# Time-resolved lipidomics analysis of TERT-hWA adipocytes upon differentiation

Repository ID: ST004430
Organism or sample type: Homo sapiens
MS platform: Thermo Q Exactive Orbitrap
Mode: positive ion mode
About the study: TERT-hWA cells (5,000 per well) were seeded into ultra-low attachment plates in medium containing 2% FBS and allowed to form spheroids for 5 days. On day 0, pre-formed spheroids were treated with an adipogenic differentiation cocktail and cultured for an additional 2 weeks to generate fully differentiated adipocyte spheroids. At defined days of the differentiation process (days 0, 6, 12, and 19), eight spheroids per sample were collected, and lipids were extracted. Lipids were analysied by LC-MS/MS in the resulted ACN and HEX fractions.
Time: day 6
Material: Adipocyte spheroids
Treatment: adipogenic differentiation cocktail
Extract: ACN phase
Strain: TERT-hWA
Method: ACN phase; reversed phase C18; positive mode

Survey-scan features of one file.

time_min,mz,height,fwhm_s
30.38,280.1756,5.9e4,77
30.38,752.7917,5.6e4,24
30.43,324.2748,1.4e5,893
30.43,665.4608,6.9e4,29
30.43,410.9402,6.1e4,34
30.43,264.9100,5.7e4,40
30.43,896.7984,5.6e4,29
30.43,372.0662,5.3e4,29
30.47,311.2205,7.2e4,981
30.47,425.9068,7.1e4,355
30.47,429.3193,5.8e4,45
30.47,291.1942,5.4e4,19
30.47,307.1518,5.2e4,48
30.52,288.2253,9.6e4,496
30.52,357.2036,5.3e4,32
30.52,258.2067,5.1e4,32
30.56,538.8003,5.3e4,50
30.60,343.1731,9.8e4,611
30.60,601.4719,6.2e4,103
30.60,468.8725,6.1e4,26
30.60,322.2955,5.6e4,37
30.60,276.2618,5.2e4,13
30.65,346.2226,8.2e4,1731
30.65,274.1885,8.1e4,555
30.65,253.1049,7.7e4,438
30.65,319.2845,6.5e4,90
30.65,495.8343,6.0e4,286
30.65,300.2536,5.4e4,42
30.69,344.8660,1.4e5,1179
30.69,399.2496,7.3e4,127
30.69,288.2171,6.6e4,53
30.69,439.8723,6.0e4,66
30.69,328.2483,5.4e4,103
30.69,659.5140,5.3e4,74
30.69,320.8716,5.1e4,37
30.69,363.3111,4.9e4,21
30.74,388.2546,7.8e4,882
30.74,310.2004,7.4e4,122
30.74,339.1784,6.4e4,85
30.74,628.1935,5.5e4,96
30.74,287.1476,5.4e4,24
30.78,306.2425,7.6e4,72
30.78,279.1940,5.9e4,42
30.78,295.9426,4.6e4,19
30.83,305.1720,6.2e4,69
30.83,336.2383,4.8e4,16
30.87,283.1155,1.1e5,640
30.87,464.2933,8.0e4,502
30.87,289.1775,6.3e4,114
30.87,367.2101,6.0e4,32
30.87,462.1470,5.8e4,106
30.87,291.1568,5.6e4,37
30.87,362.2277,5.5e4,24
30.91,383.1687,8.8e4,784
30.91,256.1548,5.2e4,16
30.91,646.4595,5.1e4,53
30.96,252.1889,1.1e5,935
30.96,493.8944,5.7e4,35
30.96,353.2303,5.1e4,29
30.96,323.1822,5.0e4,37
31.00,585.4773,6.2e4,21
31.05,429.2615,1.3e5,925
31.05,301.9006,1.1e5,882
31.05,353.1938,7.1e4,294
31.05,344.0350,5.7e4,27
31.05,560.5214,5.2e4,48
31.05,360.2376,5.0e4,42
31.09,644.4951,1.2e5,810
31.09,442.3018,1.0e5,973
31.09,317.3053,9.4e4,696
31.09,702.5369,7.0e4,265
31.09,327.3819,6.5e4,292
31.09,378.9009,6.2e4,21
31.09,402.3581,5.5e4,64
31.09,456.8472,5.2e4,37
31.14,527.4354,1.5e5,858
31.14,339.1417,1.4e5,669
31.14,286.1652,6.2e4,127
31.14,283.1754,6.2e4,141
31.14,290.9525,6.2e4,98
31.14,387.1360,5.6e4,69
31.14,391.3111,5.1e4,72
31.18,309.2274,1.2e5,941
31.18,317.1361,1.1e5,342
31.18,453.3984,1.0e5,797
31.18,670.8379,8.5e4,246
31.18,538.1459,6.5e4,111
31.18,349.2369,5.9e4,141
31.18,478.9271,5.6e4,133
31.18,300.2167,5.0e4,35
31.18,369.2975,5.0e4,40
31.22,293.1362,8.7e4,707
31.22,456.2301,6.7e4,185
31.22,355.1731,6.2e4,196
31.22,274.1713,5.6e4,21
31.27,397.1839,8.5e4,765
31.27,665.4608,5.5e4,42
31.27,273.1389,5.1e4,21
31.27,295.9425,4.7e4,13
31.31,378.3215,6.3e4,29
